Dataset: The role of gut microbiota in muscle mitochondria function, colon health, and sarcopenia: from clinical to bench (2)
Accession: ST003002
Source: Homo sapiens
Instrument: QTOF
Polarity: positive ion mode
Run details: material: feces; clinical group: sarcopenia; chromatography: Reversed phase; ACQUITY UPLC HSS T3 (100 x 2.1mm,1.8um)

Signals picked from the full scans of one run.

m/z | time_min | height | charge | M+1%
110.024 | 1.87 | 5.4e2 | - | -
162.054 | 1.87 | 5.4e2 | - | -
341.121 | 1.87 | 5.2e2 | - | -
74.061 | 1.87 | 4.8e2 | - | -
171.113 | 1.87 | 4.6e2 | - | -
69.034 | 1.87 | 4.5e2 | - | -
280.118 | 1.87 | 4.0e2 | - | -
139.075 | 1.87 | 4.0e2 | - | -
187.145 | 1.87 | 3.7e2 | - | -
250.107 | 1.87 | 3.1e2 | - | -
215.990 | 1.87 | 3.0e2 | - | -
234.112 | 1.87 | 2.8e2 | - | -
164.997 | 1.87 | 1.2e3 | - | -
117.055 | 1.87 | 9.9e2 | - | -
341.065 | 1.87 | 9.0e2 | - | -
356.030 | 1.87 | 5.5e2 | - | -
284.111 | 1.87 | 5.4e2 | - | -
318.166 | 1.87 | 5.3e2 | - | -
244.117 | 1.87 | 5.2e2 | - | -
197.128 | 1.87 | 5.1e2 | - | -
263.097 | 1.87 | 5.0e2 | - | -
316.223 | 1.87 | 4.3e2 | - | -
132.958 | 1.87 | 4.2e2 | - | -
110.060 | 1.87 | 4.1e2 | - | -
208.097 | 1.87 | 4.0e2 | - | -
352.196 | 1.87 | 3.8e2 | - | -
238.107 | 1.87 | 3.6e2 | - | -
236.093 | 1.87 | 3.0e2 | - | -
138.092 | 1.88 | 5.4e2 | - | -
256.117 | 1.88 | 4.0e2 | - | -
157.134 | 1.88 | 4.0e2 | - | -
347.132 | 1.88 | 3.6e2 | - | -
361.171 | 1.88 | 3.6e2 | - | -
349.150 | 1.88 | 3.4e2 | - | -
194.068 | 1.88 | 3.0e2 | - | -
288.123 | 1.89 | 1.5e3 | 1 | 26
225.122 | 1.89 | 1.0e3 | - | -
69.994 | 1.89 | 7.2e2 | - | -
244.238 | 1.89 | 6.4e2 | - | -
362.191 | 1.89 | 5.8e2 | - | -
217.038 | 1.89 | 5.4e2 | - | -
285.096 | 1.89 | 3.9e2 | - | -
409.196 | 1.89 | 3.0e2 | - | -
231.084 | 1.90 | 1.5e3 | - | -
249.127 | 1.90 | 1.4e3 | - | -
247.111 | 1.90 | 7.5e2 | - | -
136.075 | 1.90 | 6.8e2 | - | -
95.085 | 1.90 | 6.7e2 | - | -
174.091 | 1.90 | 4.5e2 | - | -
283.075 | 1.90 | 3.8e2 | - | -
191.022 | 1.90 | 3.6e2 | - | -
254.139 | 1.90 | 3.5e2 | - | -
271.129 | 1.90 | 3.3e2 | - | -
104.108 | 1.90 | 3.0e2 | - | -
356.170 | 1.90 | 2.9e2 | - | -
363.122 | 1.91 | 5.8e2 | - | -
209.100 | 1.91 | 5.7e2 | - | -
385.103 | 1.91 | 4.9e2 | - | -
200.092 | 1.91 | 4.1e2 | - | -
244.106 | 1.91 | 3.5e2 | - | -
299.196 | 1.91 | 3.4e2 | - | -
128.070 | 1.91 | 3.3e2 | - | -
130.159 | 1.91 | 3.1e2 | - | -
189.992 | 1.91 | 3.0e2 | - | -
265.116 | 1.92 | 8.5e2 | - | -
304.186 | 1.92 | 6.0e2 | - | -
203.118 | 1.92 | 5.4e2 | - | -
304.152 | 1.92 | 5.2e2 | - | -
224.092 | 1.92 | 5.0e2 | - | -
331.196 | 1.92 | 4.9e2 | - | -
231.133 | 1.92 | 4.8e2 | - | -
243.170 | 1.92 | 3.7e2 | - | -
256.087 | 1.92 | 3.7e2 | - | -
168.982 | 1.92 | 2.9e2 | - | -
328.139 | 1.92 | 2.5e2 | - | -
308.171 | 1.92 | 1.3e3 | - | -
290.170 | 1.92 | 1.0e3 | - | -
337.140 | 1.92 | 5.1e2 | - | -
353.115 | 1.92 | 4.4e2 | - | -
350.172 | 1.92 | 4.2e2 | - | -
272.937 | 1.92 | 3.6e2 | - | -
303.165 | 1.92 | 3.2e2 | - | -
270.097 | 1.92 | 3.2e2 | - | -
159.971 | 1.92 | 2.8e2 | - | -
317.181 | 1.93 | 1.2e3 | - | -
531.263 | 1.93 | 1.2e3 | - | -
195.149 | 1.93 | 7.9e2 | - | -
147.050 | 1.93 | 5.4e2 | - | -
236.128 | 1.93 | 5.2e2 | - | -
101.007 | 1.93 | 4.0e2 | - | -
262.981 | 1.93 | 3.6e2 | - | -
187.087 | 1.93 | 2.9e2 | - | -
272.113 | 1.93 | 2.8e2 | - | -
269.113 | 1.94 | 1.6e3 | - | -
136.112 | 1.94 | 8.3e2 | - | -
220.096 | 1.94 | 8.0e2 | - | -
232.107 | 1.94 | 6.4e2 | - | -
98.962 | 1.94 | 5.1e2 | - | -
317.121 | 1.94 | 3.6e2 | - | -
280.138 | 1.94 | 3.6e2 | - | -
780.296 | 1.94 | 3.4e2 | - | -
190.988 | 1.94 | 3.2e2 | - | -
441.186 | 1.95 | 1.3e3 | 1 | 25
211.108 | 1.95 | 3.3e2 | - | -
261.098 | 1.95 | 3.1e2 | - | -
198.044 | 1.96 | 1.5e3 | - | -
82.065 | 1.96 | 5.5e2 | - | -
273.029 | 1.96 | 5.5e2 | - | -
96.962 | 1.96 | 4.2e2 | - | -
187.977 | 1.96 | 4.2e2 | - | -
237.098 | 1.96 | 4.1e2 | - | -
200.106 | 1.96 | 3.9e2 | - | -
206.118 | 1.96 | 3.0e2 | - | -
207.113 | 1.96 | 2.8e2 | - | -
242.113 | 1.97 | 1.1e3 | - | -
252.121 | 1.97 | 8.3e2 | - | -
214.107 | 1.97 | 5.6e2 | - | -
282.192 | 1.97 | 5.1e2 | - | -
377.192 | 1.97 | 5.1e2 | - | -
274.176 | 1.97 | 4.9e2 | - | -
264.131 | 1.97 | 4.4e2 | - | -
307.165 | 1.97 | 4.2e2 | - | -
74.932 | 1.97 | 2.5e2 | - | -
341.120 | 1.97 | 8.3e2 | - | -
311.110 | 1.97 | 7.8e2 | - | -
112.991 | 1.97 | 7.6e2 | - | -
390.653 | 1.97 | 5.5e2 | - | -
144.065 | 1.97 | 4.0e2 | - | -
142.954 | 1.97 | 3.5e2 | - | -
199.096 | 1.97 | 3.4e2 | - | -
78.023 | 1.97 | 3.0e2 | - | -
226.107 | 1.98 | 7.9e2 | - | -
164.107 | 1.98 | 7.0e2 | - | -
202.144 | 1.98 | 5.8e2 | - | -
565.165 | 1.98 | 5.2e2 | - | -
271.165 | 1.98 | 4.8e2 | - | -
137.061 | 1.98 | 4.1e2 | - | -
283.086 | 1.99 | 6.8e2 | - | -
232.132 | 1.99 | 4.1e2 | - | -
445.130 | 1.99 | 4.0e2 | - | -
209.129 | 1.99 | 3.7e2 | - | -
69.516 | 1.99 | 3.6e2 | - | -
339.159 | 1.99 | 3.4e2 | - | -
354.157 | 1.99 | 2.4e2 | - | -
194.104 | 2.00 | 1.2e3 | - | -
136.922 | 2.00 | 5.4e2 | - | -
273.144 | 2.00 | 4.6e2 | - | -
361.171 | 2.00 | 4.3e2 | - | -
111.984 | 2.00 | 4.0e2 | - | -
282.143 | 2.00 | 3.6e2 | - | -
284.196 | 2.01 | 1.1e3 | - | -
249.084 | 2.01 | 7.8e2 | - | -
118.086 | 2.01 | 4.9e2 | - | -
142.123 | 2.01 | 4.8e2 | - | -
98.060 | 2.01 | 3.7e2 | - | -
309.144 | 2.01 | 3.3e2 | - | -
127.956 | 2.01 | 3.0e2 | - | -
70.065 | 2.02 | 1.6e3 | - | -
253.153 | 2.02 | 1.4e3 | - | -
180.063 | 2.02 | 6.6e2 | - | -
86.061 | 2.02 | 5.5e2 | - | -
69.070 | 2.02 | 4.2e2 | - | -
246.144 | 2.02 | 3.7e2 | - | -
185.079 | 2.02 | 3.0e2 | - | -
112.075 | 2.02 | 2.9e2 | - | -
245.982 | 2.02 | 1.1e3 | - | -
70.981 | 2.02 | 9.1e2 | - | -
212.023 | 2.02 | 7.0e2 | - | -
177.014 | 2.02 | 6.3e2 | - | -
254.185 | 2.02 | 5.2e2 | - | -
142.087 | 2.02 | 4.9e2 | - | -
390.259 | 2.02 | 4.6e2 | - | -
303.038 | 2.02 | 3.7e2 | - | -
87.100 | 2.02 | 2.9e2 | - | -
283.126 | 2.03 | 9.6e2 | - | -
332.181 | 2.03 | 7.7e2 | - | -
303.166 | 2.03 | 4.5e2 | - | -
229.038 | 2.03 | 4.3e2 | - | -
196.045 | 2.03 | 4.3e2 | - | -
152.986 | 2.03 | 4.0e2 | - | -
186.034 | 2.03 | 3.6e2 | - | -
252.999 | 2.03 | 3.6e2 | - | -
70.943 | 2.03 | 2.8e2 | - | -
213.123 | 2.03 | 2.7e2 | - | -
124.991 | 2.04 | 5.5e2 | - | -
197.128 | 2.04 | 4.6e2 | - | -
229.117 | 2.04 | 4.4e2 | - | -
223.144 | 2.04 | 3.6e2 | - | -
297.144 | 2.04 | 3.5e2 | - | -
180.102 | 2.04 | 3.1e2 | - | -
318.166 | 2.05 | 8.5e2 | - | -
202.107 | 2.05 | 5.1e2 | - | -
359.265 | 2.05 | 4.4e2 | - | -
184.097 | 2.05 | 3.1e2 | - | -
211.099 | 2.05 | 3.0e2 | - | -
330.163 | 2.05 | 2.6e2 | - | -
222.076 | 2.06 | 6.2e2 | - | -
235.108 | 2.06 | 5.2e2 | - | -
128.107 | 2.06 | 4.1e2 | - | -
254.151 | 2.06 | 3.8e2 | - | -
252.122 | 2.06 | 3.3e2 | - | -
176.070 | 2.07 | 1.1e3 | - | -
276.131 | 2.07 | 3.7e2 | - | -
256.118 | 2.07 | 2.9e2 | - | -
354.152 | 2.07 | 1.3e3 | - | -
348.176 | 2.07 | 1.1e3 | - | -
269.186 | 2.07 | 8.4e2 | - | -
250.107 | 2.07 | 5.2e2 | - | -
391.207 | 2.07 | 5.1e2 | - | -
333.111 | 2.07 | 3.6e2 | - | -
236.092 | 2.07 | 2.9e2 | - | -
294.134 | 2.07 | 2.9e2 | - | -
101.008 | 2.07 | 2.9e2 | - | -
208.097 | 2.08 | 4.9e2 | - | -
104.108 | 2.08 | 3.8e2 | - | -
218.117 | 2.08 | 3.3e2 | - | -
78.023 | 2.08 | 3.3e2 | - | -
158.020 | 2.08 | 3.2e2 | - | -
196.097 | 2.09 | 8.5e2 | - | -
122.965 | 2.09 | 5.9e2 | - | -
366.165 | 2.09 | 4.9e2 | - | -
141.005 | 2.09 | 4.3e2 | - | -
216.087 | 2.09 | 3.9e2 | - | -
252.170 | 2.09 | 3.8e2 | - | -
264.126 | 2.09 | 3.3e2 | - | -
325.176 | 2.09 | 2.8e2 | - | -
253.118 | 2.10 | 1.5e3 | - | -
255.133 | 2.10 | 1.1e3 | - | -
137.060 | 2.10 | 5.0e2 | - | -
115.953 | 2.10 | 4.2e2 | - | -
251.975 | 2.10 | 3.2e2 | - | -
295.164 | 2.11 | 6.7e2 | - | -
319.133 | 2.11 | 4.9e2 | - | -
295.117 | 2.11 | 4.8e2 | - | -
179.070 | 2.11 | 4.1e2 | - | -
239.091 | 2.11 | 3.7e2 | - | -
198.076 | 2.11 | 3.7e2 | - | -
130.108 | 2.11 | 3.6e2 | - | -
194.118 | 2.11 | 3.5e2 | - | -
187.088 | 2.11 | 3.4e2 | - | -
215.990 | 2.11 | 3.1e2 | - | -
254.103 | 2.12 | 9.6e2 | - | -
409.147 | 2.12 | 9.5e2 | - | -
556.154 | 2.12 | 8.9e2 | - | -
312.201 | 2.12 | 6.2e2 | - | -
345.213 | 2.12 | 5.8e2 | - | -
302.207 | 2.12 | 5.4e2 | - | -
181.087 | 2.12 | 4.4e2 | - | -
238.108 | 2.12 | 3.9e2 | - | -
269.111 | 2.12 | 8.7e2 | - | -
201.123 | 2.12 | 6.7e2 | - | -
71.953 | 2.12 | 5.4e2 | - | -
240.124 | 2.12 | 3.2e2 | - | -
85.029 | 2.12 | 2.8e2 | - | -
239.140 | 2.13 | 4.0e2 | - | -
229.105 | 2.13 | 3.6e2 | - | -
292.154 | 2.13 | 3.4e2 | - | -
290.170 | 2.13 | 3.0e2 | - | -
280.129 | 2.14 | 8.9e2 | - | -
306.142 | 2.14 | 5.0e2 | - | -
253.071 | 2.14 | 4.7e2 | - | -
206.081 | 2.14 | 4.2e2 | - | -
212.093 | 2.14 | 3.5e2 | - | -
113.060 | 2.14 | 3.4e2 | - | -
311.073 | 2.14 | 2.8e2 | - | -
217.155 | 2.15 | 9.7e2 | - | -
313.122 | 2.15 | 5.5e2 | - | -
243.086 | 2.15 | 4.7e2 | - | -
203.139 | 2.15 | 4.4e2 | - | -
100.973 | 2.15 | 3.0e2 | - | -
318.166 | 2.16 | 1.6e3 | 1 | 17
181.072 | 2.16 | 1.3e3 | - | -
294.144 | 2.16 | 8.7e2 | - | -
206.118 | 2.16 | 7.8e2 | - | -
375.186 | 2.16 | 7.8e2 | - | -
170.129 | 2.16 | 5.4e2 | - | -
152.107 | 2.16 | 5.2e2 | - | -
277.155 | 2.16 | 4.6e2 | - | -
87.044 | 2.16 | 2.8e2 | - | -
235.080 | 2.17 | 5.8e2 | - | -
170.080 | 2.17 | 5.3e2 | - | -
345.145 | 2.17 | 4.0e2 | - | -
340.146 | 2.17 | 3.8e2 | - | -
217.038 | 2.17 | 3.7e2 | - | -
185.103 | 2.17 | 1.5e3 | - | -
332.217 | 2.17 | 5.1e2 | - | -
290.139 | 2.17 | 4.5e2 | - | -
318.201 | 2.17 | 3.4e2 | - | -
156.139 | 2.18 | 1.3e3 | - | -
260.053 | 2.18 | 7.6e2 | - | -
204.159 | 2.18 | 5.9e2 | - | -
257.150 | 2.18 | 5.9e2 | - | -
348.176 | 2.18 | 4.6e2 | - | -
185.164 | 2.18 | 3.8e2 | - | -
236.093 | 2.18 | 3.4e2 | - | -
274.107 | 2.19 | 8.2e2 | - | -
142.050 | 2.19 | 4.6e2 | - | -
273.181 | 2.19 | 3.4e2 | - | -
192.102 | 2.19 | 3.1e2 | - | -
282.121 | 2.20 | 8.4e2 | - | -
304.186 | 2.20 | 8.1e2 | - | -
331.197 | 2.20 | 7.6e2 | - | -
114.056 | 2.20 | 4.5e2 | - | -
118.086 | 2.20 | 3.6e2 | - | -
97.065 | 2.20 | 3.3e2 | - | -
127.039 | 2.21 | 1.2e3 | - | -
219.086 | 2.21 | 9.8e2 | - | -
274.176 | 2.21 | 5.9e2 | - | -
334.177 | 2.21 | 5.8e2 | - | -
83.050 | 2.21 | 4.8e2 | - | -
356.169 | 2.21 | 4.3e2 | - | -
181.085 | 2.21 | 3.9e2 | - | -
111.044 | 2.22 | 1.6e3 | - | -
255.133 | 2.22 | 1.1e3 | - | -
225.073 | 2.22 | 7.4e2 | - | -
177.948 | 2.22 | 5.5e2 | - | -
194.038 | 2.22 | 5.0e2 | - | -
175.123 | 2.22 | 4.9e2 | - | -
277.118 | 2.22 | 4.8e2 | - | -
142.954 | 2.22 | 3.6e2 | - | -
262.981 | 2.22 | 3.4e2 | - | -
148.111 | 2.22 | 4.9e2 | - | -
262.108 | 2.22 | 3.9e2 | - | -
220.096 | 2.22 | 3.4e2 | - | -
130.108 | 2.22 | 3.4e2 | - | -
338.967 | 2.22 | 2.9e2 | - | -
195.112 | 2.23 | 1.3e3 | - | -
409.145 | 2.23 | 1.2e3 | - | -
230.158 | 2.23 | 1.0e3 | - | -
292.110 | 2.23 | 4.4e2 | - | -
229.106 | 2.23 | 4.0e2 | - | -
226.108 | 2.23 | 3.3e2 | - | -
96.962 | 2.23 | 2.9e2 | - | -
283.167 | 2.23 | 2.5e2 | - | -
225.123 | 2.24 | 1.3e3 | - | -
267.134 | 2.24 | 1.3e3 | - | -
346.197 | 2.24 | 7.2e2 | - | -
273.217 | 2.24 | 6.8e2 | - | -
302.209 | 2.24 | 4.8e2 | - | -
281.150 | 2.24 | 3.5e2 | - | -
251.137 | 2.25 | 1.2e3 | - | -
295.165 | 2.25 | 8.9e2 | - | -
258.111 | 2.25 | 6.0e2 | - | -
171.040 | 2.25 | 4.7e2 | - | -
271.128 | 2.25 | 4.2e2 | - | -
307.167 | 2.25 | 4.0e2 | - | -
157.086 | 2.25 | 3.6e2 | - | -
184.133 | 2.26 | 1.2e3 | - | -
207.111 | 2.26 | 1.1e3 | - | -
126.091 | 2.26 | 1.0e3 | - | -
351.190 | 2.26 | 9.4e2 | - | -
376.172 | 2.26 | 7.4e2 | - | -
197.079 | 2.26 | 4.6e2 | - | -
239.089 | 2.26 | 4.0e2 | - | -
98.962 | 2.26 | 3.9e2 | - | -
288.124 | 2.26 | 3.6e2 | - | -
143.118 | 2.26 | 3.5e2 | - | -
261.128 | 2.26 | 2.8e2 | - | -
302.140 | 2.26 | 2.7e2 | - | -
190.988 | 2.26 | 2.2e2 | - | -
241.069 | 2.27 | 7.5e2 | - | -
223.143 | 2.27 | 4.0e2 | - | -
269.113 | 2.27 | 3.2e2 | - | -
100.973 | 2.27 | 3.2e2 | - | -
190.086 | 2.27 | 2.9e2 | - | -
283.129 | 2.28 | 1.1e3 | - | -
323.121 | 2.28 | 1.0e3 | - | -
128.107 | 2.28 | 7.0e2 | - | -
68.994 | 2.28 | 6.6e2 | - | -
447.216 | 2.28 | 5.8e2 | - | -
142.061 | 2.28 | 5.2e2 | - | -
304.154 | 2.28 | 5.1e2 | - | -
259.176 | 2.29 | 1.5e3 | - | -
222.076 | 2.29 | 3.8e2 | - | -
246.112 | 2.29 | 3.3e2 | - | -
389.202 | 2.29 | 3.1e2 | - | -
99.979 | 2.30 | 1.1e3 | - | -
182.079 | 2.30 | 6.0e2 | - | -
142.087 | 2.30 | 5.6e2 | - | -
160.097 | 2.30 | 4.7e2 | - | -
90.056 | 2.30 | 4.5e2 | - | -
217.104 | 2.30 | 4.3e2 | - | -
238.107 | 2.31 | 1.3e3 | - | -
253.127 | 2.31 | 9.5e2 | - | -
181.096 | 2.31 | 8.3e2 | - | -
138.092 | 2.31 | 7.9e2 | - | -
343.196 | 2.31 | 4.1e2 | - | -
243.170 | 2.31 | 4.0e2 | - | -
334.138 | 2.31 | 3.7e2 | - | -
221.090 | 2.31 | 3.6e2 | - | -
326.207 | 2.31 | 3.1e2 | - | -
77.039 | 2.32 | 1.5e3 | - | -
216.102 | 2.32 | 1.5e3 | - | -
79.055 | 2.32 | 1.2e3 | - | -
103.054 | 2.32 | 9.9e2 | - | -
192.067 | 2.32 | 9.6e2 | - | -
224.128 | 2.32 | 4.4e2 | - | -
332.207 | 2.32 | 3.7e2 | - | -
283.079 | 2.32 | 3.4e2 | - | -
309.145 | 2.32 | 3.1e2 | - | -
